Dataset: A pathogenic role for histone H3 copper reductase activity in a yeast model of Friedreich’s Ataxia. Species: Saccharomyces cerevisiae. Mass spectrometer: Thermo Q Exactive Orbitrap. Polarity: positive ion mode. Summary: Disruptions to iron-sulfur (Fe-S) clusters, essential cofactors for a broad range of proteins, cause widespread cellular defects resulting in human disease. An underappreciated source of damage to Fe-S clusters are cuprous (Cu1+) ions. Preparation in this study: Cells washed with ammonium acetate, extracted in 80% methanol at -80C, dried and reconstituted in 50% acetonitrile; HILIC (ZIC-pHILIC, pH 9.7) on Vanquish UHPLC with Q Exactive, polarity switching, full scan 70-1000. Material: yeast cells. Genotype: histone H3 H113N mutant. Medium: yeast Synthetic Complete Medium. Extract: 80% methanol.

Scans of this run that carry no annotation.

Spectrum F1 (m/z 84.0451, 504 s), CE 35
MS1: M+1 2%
56.0503:10 84.0449:100

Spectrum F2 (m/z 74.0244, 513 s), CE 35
51.1097:11 58.0658:78 58.9958:100 60.2973:14 61.3249:13 65.9613:14

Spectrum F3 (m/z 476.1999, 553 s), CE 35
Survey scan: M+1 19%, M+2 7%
122.0714:71 144.0477:23 212.0949:100 265.1113:2

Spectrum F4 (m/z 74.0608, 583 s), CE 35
56.0503:4 58.0659:100 58.9957:8

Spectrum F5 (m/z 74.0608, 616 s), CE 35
51.0250:5 58.0659:100 58.9958:14 68.4693:6

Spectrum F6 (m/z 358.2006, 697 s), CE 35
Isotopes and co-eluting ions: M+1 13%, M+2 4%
212.0946:100

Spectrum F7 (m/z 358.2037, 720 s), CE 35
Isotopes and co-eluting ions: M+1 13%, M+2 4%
212.0947:100

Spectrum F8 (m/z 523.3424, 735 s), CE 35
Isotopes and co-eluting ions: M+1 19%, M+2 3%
175.1188:100

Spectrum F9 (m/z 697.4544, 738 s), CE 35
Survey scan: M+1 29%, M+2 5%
175.1188:100

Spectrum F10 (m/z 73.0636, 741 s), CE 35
50.1252:95 51.7395:100 53.6312:95 55.7703:98

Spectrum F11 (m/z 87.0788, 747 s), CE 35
61.7232:20 64.4967:22 67.6176:19 69.4172:22 70.0298:100 70.0659:26

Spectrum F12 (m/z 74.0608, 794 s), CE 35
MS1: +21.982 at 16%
50.0743:13 55.8902:11 57.3501:12 58.0659:100 58.9961:11

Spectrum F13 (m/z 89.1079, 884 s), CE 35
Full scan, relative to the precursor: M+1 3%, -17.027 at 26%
72.0814:100

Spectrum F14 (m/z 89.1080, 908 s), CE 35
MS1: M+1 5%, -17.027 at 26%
72.0814:100

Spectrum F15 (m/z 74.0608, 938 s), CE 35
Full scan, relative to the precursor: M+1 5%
51.3427:11 54.1091:12 58.0659:100 58.7242:12 66.2766:13

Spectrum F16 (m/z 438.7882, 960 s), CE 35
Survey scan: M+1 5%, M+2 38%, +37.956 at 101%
176.8752:100

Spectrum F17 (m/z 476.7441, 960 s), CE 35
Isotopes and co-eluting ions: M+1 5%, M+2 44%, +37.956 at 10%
176.8752:100 314.7870:9

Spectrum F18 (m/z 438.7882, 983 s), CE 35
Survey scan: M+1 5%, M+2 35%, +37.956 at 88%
176.8751:100

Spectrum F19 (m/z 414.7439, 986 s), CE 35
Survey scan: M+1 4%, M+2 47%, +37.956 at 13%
176.8753:100

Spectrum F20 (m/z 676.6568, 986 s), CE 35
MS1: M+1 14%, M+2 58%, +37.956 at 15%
176.8753:100 314.7868:16 452.6997:23

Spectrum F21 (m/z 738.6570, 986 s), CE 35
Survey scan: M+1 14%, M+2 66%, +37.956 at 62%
176.8753:100 314.7873:15 452.6994:51

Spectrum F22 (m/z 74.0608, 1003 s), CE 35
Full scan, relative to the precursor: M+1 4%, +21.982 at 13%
55.4894:11 58.0659:100 60.3303:11

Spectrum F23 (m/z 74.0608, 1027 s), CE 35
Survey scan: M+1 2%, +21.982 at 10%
58.0660:100 67.2695:15 68.1835:19

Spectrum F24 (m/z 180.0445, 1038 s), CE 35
50.0371:12 99.9712:22 117.9814:44 119.0495:24 123.0443:51 135.9917:71 136.0757:100 136.0857:19 141.9260:14 154.0024:26 158.9230:18 176.9339:41

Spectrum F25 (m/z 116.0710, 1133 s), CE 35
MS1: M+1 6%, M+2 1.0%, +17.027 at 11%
70.0658:100 116.0708:55

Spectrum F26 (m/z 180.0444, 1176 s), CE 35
99.9713:34 117.9818:39 123.0440:22 135.9917:100 136.0760:65 147.0445:11 154.0028:39 159.0626:19 165.0552:30

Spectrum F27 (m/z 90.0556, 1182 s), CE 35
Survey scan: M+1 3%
70.0658:7 72.0814:100 75.9221:3 90.0552:24

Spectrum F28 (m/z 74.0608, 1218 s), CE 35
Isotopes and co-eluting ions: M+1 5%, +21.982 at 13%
52.8396:15 55.0057:15 58.0659:100 60.1171:18 66.2239:17

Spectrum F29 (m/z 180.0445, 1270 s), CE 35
56.9656:8 99.9712:32 117.9813:52 119.0497:11 123.0446:28 135.9917:100 136.0756:77 147.0443:13 154.0019:42 159.0617:24 165.0548:46

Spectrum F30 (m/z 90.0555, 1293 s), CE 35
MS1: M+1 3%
51.0608:3 70.0658:9 72.0814:100 85.0339:3 90.0553:25
